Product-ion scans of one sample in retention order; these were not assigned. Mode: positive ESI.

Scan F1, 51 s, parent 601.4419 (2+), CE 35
114.6366 8
115.1225 9
124.9953 9
128.9223 8
133.0861 49
134.3251 9
144.2560 12
160.3748 10
161.1965 10
173.4544 50
173.4639 100
174.2321 11
177.1125 19
184.4500 12
184.4612 10
198.0099 10
213.5188 12
218.7380 11
239.1487 12
286.4725 14
415.2959 13
504.3207 14
669.9378 13
786.4808 17
929.0648 13

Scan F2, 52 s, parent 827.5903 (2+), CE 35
151.7896 13
173.4544 48
173.4639 100
179.3763 13
215.0586 13
280.4634 14
309.1949 15
497.1412 14
618.3396 15
739.1404 15
924.0883 16
1019.4551 19

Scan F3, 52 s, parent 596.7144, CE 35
89.0598 100
94.9191 36
123.0739 43
133.0865 86
136.0727 38
177.1136 38
406.9038 42
426.9852 38
428.8732 40
451.0991 42
473.9235 44
485.1063 39

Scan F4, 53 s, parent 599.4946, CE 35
89.0598 100
92.1010 36
108.9026 43
133.0859 74
166.1080 43
171.0270 38
274.0177 40
313.3044 45
371.2318 41
398.2746 41
548.3336 39
599.4966 94

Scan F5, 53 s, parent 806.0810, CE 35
89.0598 98
96.0404 50
97.9358 46
101.0653 42
133.0862 100
167.9543 76
169.1629 75
217.8221 69
241.7441 83
644.7646 79
804.4607 90

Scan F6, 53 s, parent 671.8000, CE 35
89.0597 100
133.0861 80
185.0167 27
192.0564 28
278.8511 25
292.7813 29
328.2791 26
413.7769 31
597.2897 28
650.2535 27

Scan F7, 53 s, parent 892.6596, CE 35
125.0707 45
125.8814 48
133.0863 100
177.1123 72
213.1599 59
247.2152 61
679.4082 71
736.5115 85

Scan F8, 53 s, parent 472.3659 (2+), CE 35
103.0393 10
112.0769 6
114.7975 7
118.3382 7
121.8977 7
125.3552 9
127.9433 7
129.8846 9
133.0862 9
172.2644 8
173.4532 19
173.4623 100
177.8833 8
256.4369 10
316.0698 9
455.2543 10
472.3658 21
581.8892 13
645.5714 10
667.1980 9
727.3933 9

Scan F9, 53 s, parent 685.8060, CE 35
83.1150 36
89.0598 100
133.0859 49
177.1123 43
211.9791 42

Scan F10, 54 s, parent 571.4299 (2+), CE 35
115.3342 6
115.7241 5
115.8330 7
117.4281 5
120.1638 7
121.3440 5
133.0861 52
133.8682 6
134.0895 11
149.2520 7
165.5549 7
173.4592 100
177.1127 20
221.0579 8
222.1412 8
232.9076 11
264.8478 8
284.1788 9
286.0595 8
371.2295 18
372.2330 12
408.8305 8
410.2236 8
491.4317 10
495.6567 7
555.4381 14
747.7594 10
839.4495 9

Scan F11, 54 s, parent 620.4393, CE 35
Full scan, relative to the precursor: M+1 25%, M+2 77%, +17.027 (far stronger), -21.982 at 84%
89.0599 34
133.0865 21
147.8967 10
177.1121 16
180.1810 9
233.1906 21
277.2173 15
306.7547 10
491.2863 12
603.4136 27
620.4431 100

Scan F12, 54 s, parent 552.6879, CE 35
89.0599 100
103.0389 53
129.8857 43
133.0864 91
247.0190 48
372.7227 50

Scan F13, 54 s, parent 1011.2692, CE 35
133.0860 80
150.1689 72
168.9593 60
169.9025 63
232.9859 74
244.2736 76
344.0757 85
609.2271 85
640.8707 81
1004.4545 100

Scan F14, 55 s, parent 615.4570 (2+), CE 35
116.2592 4
133.0862 12
134.0895 6
147.5969 5
173.3191 6
173.4598 100
182.9872 8
264.6014 7
346.8033 8
351.7026 7
511.0036 8
529.6424 7
1008.9449 8
1131.0875 8
1224.4270 8

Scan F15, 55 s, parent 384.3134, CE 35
73.9908 31
87.0442 45
89.0598 44
103.0392 75
105.8640 41
117.0912 100
126.8571 35
175.1332 58
253.8655 35
284.6862 41

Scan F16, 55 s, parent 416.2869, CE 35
74.9629 69
89.0598 98
133.0858 85
177.1129 100
244.8717 75
252.0307 75
261.1714 68
371.2290 89

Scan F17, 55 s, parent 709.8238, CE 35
83.0999 27
89.0604 100
122.9689 23
133.0870 77
145.8961 30
167.1222 25
171.9710 25
453.1342 31
495.2707 42
496.2719 63
608.4027 40
639.3104 28
664.4649 53

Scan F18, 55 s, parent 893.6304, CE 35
106.0262 48
112.9475 42
133.0868 100
235.2979 66
263.7587 81
275.9449 75
430.3880 79
622.1440 79
772.4593 79

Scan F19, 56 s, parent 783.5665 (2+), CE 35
133.0497 10
133.0862 14
173.3085 13
173.4546 50
173.4640 100
264.0472 12
415.3629 14
527.5995 13
532.0630 15
582.2090 13
683.7614 16
715.9445 13
1011.2731 16
1156.2532 14

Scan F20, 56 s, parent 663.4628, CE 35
89.0598 7
327.0795 10
328.9453 4
381.1319 4
383.1424 16
439.2048 18
495.2678 36
551.3308 20
607.3927 23
663.4659 100

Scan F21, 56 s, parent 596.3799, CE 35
89.0599 100
99.0730 52
133.0863 76
171.8511 49
197.7664 52
242.1752 65
292.9398 48
301.9206 48
424.4209 56
479.4532 50
579.4857 79

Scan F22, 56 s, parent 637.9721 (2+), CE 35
119.9474 7
121.1967 10
126.9794 9
133.0865 16
138.4012 10
154.9255 10
155.7143 9
164.5345 11
173.4566 100
173.4669 33
177.1130 12
214.6719 11
217.5551 11
218.6109 13
223.6243 10
224.2220 12
224.2343 12
287.1986 11
298.8719 11
334.5158 12
352.2516 11
595.1733 13
922.6180 17
928.9667 15

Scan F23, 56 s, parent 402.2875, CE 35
167.0560 53
240.7506 21
252.2301 25
360.2401 100

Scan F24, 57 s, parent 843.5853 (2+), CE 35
138.4126 7
143.3715 5
143.9446 7
160.6430 8
173.4592 100
173.4703 14
173.4804 6
185.6697 6
225.6752 8
227.4405 7
266.9102 7
477.9230 8
980.6207 9
991.9274 9

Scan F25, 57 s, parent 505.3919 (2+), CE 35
99.1936 7
101.4797 9
101.7860 9
105.0751 9
109.7130 8
111.8898 9
115.0666 10
118.3811 9
127.5568 9
133.0861 28
139.5765 10
142.6896 10
143.8539 9
148.1899 10
149.2950 12
162.1561 13
166.6865 11
173.4537 19
173.4627 100
230.3964 14
339.9558 13
448.4891 15
549.5408 14
992.8195 16

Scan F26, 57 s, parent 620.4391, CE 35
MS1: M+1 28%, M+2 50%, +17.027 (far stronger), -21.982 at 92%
84.0504 11
89.0598 35
127.8504 10
129.8232 10
133.0861 26
165.0914 16
233.1910 12
269.0251 11
277.2169 26
374.8321 11
389.1362 11
402.0084 16
412.4084 12
436.3639 11
603.4104 26
620.4424 100

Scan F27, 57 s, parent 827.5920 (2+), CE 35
155.5149 14
173.4550 88
173.4646 100
194.2382 16
243.8987 18
264.0105 17
303.0792 17
314.8974 18
393.8644 16
410.0715 16
415.9401 19
418.6465 16
480.1509 24
887.0798 19
923.7540 17
1127.7633 22
1186.3479 20
1207.0203 18
1545.1875 19

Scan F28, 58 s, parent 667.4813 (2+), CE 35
118.2738 9
125.8729 8
133.0861 34
134.4227 10
138.9780 9
141.8005 9
173.4592 100
177.1128 15
201.0462 12
214.3340 10
218.5818 10
221.1389 13
239.5696 11
669.4163 15

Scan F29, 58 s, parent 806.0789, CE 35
94.0441 53
102.9388 48
104.1420 56
131.0280 71
133.0864 100
135.0230 65
162.8364 72
194.9760 85
236.8775 87
241.0809 95
242.8962 79
315.8549 94
336.2812 81
588.7418 93

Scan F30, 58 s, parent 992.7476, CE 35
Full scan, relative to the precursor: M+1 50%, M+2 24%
128.9100 59
170.0894 85
180.0737 73
183.1297 91
213.9002 72
219.1223 81
274.1003 93
310.2128 74
315.0501 73
544.3788 95
636.8903 84
859.8954 86
911.0294 90
989.8652 100

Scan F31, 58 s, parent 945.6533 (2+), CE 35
168.1052 10
173.4585 100
184.7851 13
327.6059 15
337.5692 14
382.1335 14
1015.4975 15
1047.4252 15
1087.8879 16

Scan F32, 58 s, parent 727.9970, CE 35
84.9316 55
89.0603 100
121.0425 61
133.0869 78
133.1398 68
178.2072 55
295.9254 60
309.7961 69
593.5790 68

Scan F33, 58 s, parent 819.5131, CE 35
89.0599 100
90.0230 35
101.0769 48
117.8584 66
119.8425 60
145.1130 72
145.1198 67
153.0474 67
184.1444 71
191.1901 83
199.0883 79
291.2082 88
794.5806 92
796.8537 92

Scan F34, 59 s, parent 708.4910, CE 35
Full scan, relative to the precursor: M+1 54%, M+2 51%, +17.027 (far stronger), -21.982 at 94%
89.0605 33
133.0870 24
142.0220 16
176.2111 17
227.2026 25
238.0303 17
277.2181 28
355.9966 18
366.1059 16
383.1444 23
439.2061 36
461.1664 16
495.2722 100
551.3336 29
599.4140 16
601.9884 19
607.3961 36
653.1870 18
655.2518 19
663.4029 20
663.4612 61
691.4706 20

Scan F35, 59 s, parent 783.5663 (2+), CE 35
133.0866 5
147.6833 6
158.3373 7
173.4597 100
217.0981 7
219.8384 7
240.2060 6
243.5115 7
270.0691 7
340.3646 8
453.2929 9
769.9742 7
847.3080 8
1209.8466 9
1253.5769 7
1564.9432 8

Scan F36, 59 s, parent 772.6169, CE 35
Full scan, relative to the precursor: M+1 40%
89.0598 100
92.0479 28
97.8642 33
97.8828 32
100.0483 36
100.9600 40
105.1055 42
129.9389 51
133.0860 64
223.7820 64
313.3873 58
368.2032 68
496.8844 66
507.1899 74
509.5591 70
510.5037 75
637.1559 74

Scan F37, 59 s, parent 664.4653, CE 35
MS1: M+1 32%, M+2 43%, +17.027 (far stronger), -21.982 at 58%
87.0440 9
88.9834 7
89.0597 19
121.0654 7
133.0861 14
177.1126 11
227.2013 10
233.1911 6
277.2175 17
327.0784 9
328.0802 7
347.3892 8
366.8749 6
496.2710 7
552.3336 12
558.4682 8
603.4124 7
608.3943 18
647.4390 23
664.4691 100

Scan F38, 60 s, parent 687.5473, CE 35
89.0598 100
108.0804 27
129.0758 30
133.0861 65
248.0769 26
498.2381 30
522.1862 34
615.4268 30

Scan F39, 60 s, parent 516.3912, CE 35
70.8886 75
89.0599 96
170.8808 89
241.8149 71
282.7235 73
516.3924 100

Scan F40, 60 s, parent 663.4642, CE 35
109.1414 4
197.0537 5
210.1218 4
211.8303 4
225.7706 4
250.1937 4
269.1574 5
286.3120 4
327.0791 14
383.1424 12
439.2048 20
467.0900 5
495.2672 31
540.4052 5
551.3298 20
607.3927 18
663.4664 100

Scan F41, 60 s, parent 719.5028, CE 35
89.0603 100
133.0866 83
196.2153 68
416.8879 84
521.1657 86

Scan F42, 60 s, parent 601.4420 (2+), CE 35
113.2274 14
115.5152 10
118.4911 11
120.3922 12
128.6902 17
130.2230 15
133.0861 77
134.0900 20
137.7867 14
139.9113 13
165.1746 14
173.4541 37
173.4630 100
174.7515 14
177.1127 26
195.6497 15
216.1223 16
302.1154 18
345.1147 19
450.0336 19

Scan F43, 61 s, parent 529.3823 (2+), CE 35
106.5085 7
113.8499 8
118.3255 10
133.0863 20
134.2250 12
173.4540 24
173.4630 100
182.1973 12
200.4245 15
201.5290 13
230.2420 16
258.1321 13
341.7803 13
355.0224 12
944.5695 16

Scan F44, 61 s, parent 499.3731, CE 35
72.8785 51
89.0598 100
108.9843 46
126.0118 46
130.9991 46
133.0861 52
161.0353 44
164.9212 82
226.9527 56
294.8794 65
325.6920 49
362.8673 72
403.7402 48
420.0399 49

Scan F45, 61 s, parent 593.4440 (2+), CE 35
110.8451 19
112.2420 16
114.2959 18
117.8506 25
121.2746 17
132.5133 24
133.0859 47
147.3373 31
147.3482 37
147.3581 97
147.3682 47
147.3766 41
147.4059 23
172.2101 27
173.4551 93
173.4647 100
193.9062 22
220.8529 29
221.6996 27
261.0302 29
284.4894 28
344.2180 27
391.5225 29
538.7186 36
682.3389 33
888.7573 30

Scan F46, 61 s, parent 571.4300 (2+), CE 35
109.8449 6
113.0454 6
118.2607 6
122.3608 6
132.8563 7
133.0861 42
147.7851 8
154.0199 10
173.4601 100
177.1122 12
178.2079 10
253.4373 9
288.7222 9
298.5306 9
368.8239 13
372.2333 14
385.7925 11
390.8146 18
403.5184 9
555.4415 23
573.3627 15
890.2676 12

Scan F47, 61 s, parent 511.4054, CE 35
82.0870 29
89.0598 100
133.0861 42
145.0869 33
283.1759 45
284.1806 39
338.8778 31
466.3836 55
469.2959 33

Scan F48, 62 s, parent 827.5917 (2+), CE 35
136.7894 16
138.8925 15
147.0774 16
147.3302 22
147.3402 26
147.3504 45
147.3597 69
147.3694 36
147.3788 25
147.3886 21
147.3989 18
163.4232 16
173.4561 100
173.4655 54
173.8642 18
184.4669 20
224.9453 21
230.1699 20
231.8592 22
232.0824 21
320.8080 24
325.4778 19
402.9001 23
833.9051 28

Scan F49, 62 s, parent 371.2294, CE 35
75.9157 42
89.0598 77
97.9251 44
101.0602 66
102.0653 42
111.0442 51
129.0550 100
147.0654 67
235.0910 42
317.1041 58

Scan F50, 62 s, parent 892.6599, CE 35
94.0044 40
117.1514 50
120.1320 53
133.0862 80
142.0979 78
178.9870 74
181.8385 71
239.0973 85
553.7656 94
718.0363 92
723.7521 84
832.8735 100

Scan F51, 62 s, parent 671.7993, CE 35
79.0703 34
89.0599 100
100.1099 33
127.1617 32
133.0860 52
259.0622 44
261.0848 34
294.9845 39
333.9851 31
339.9626 32
404.1020 32
576.4454 33

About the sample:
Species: Homo sapiens
Instrument: Obitrap ID-X Tribrid
Time: 2-10 days (fresh, pre-placement)
Method: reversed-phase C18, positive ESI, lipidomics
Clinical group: deceased body donor
Decomposition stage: Fresh
Material: tibial bone
Dataset: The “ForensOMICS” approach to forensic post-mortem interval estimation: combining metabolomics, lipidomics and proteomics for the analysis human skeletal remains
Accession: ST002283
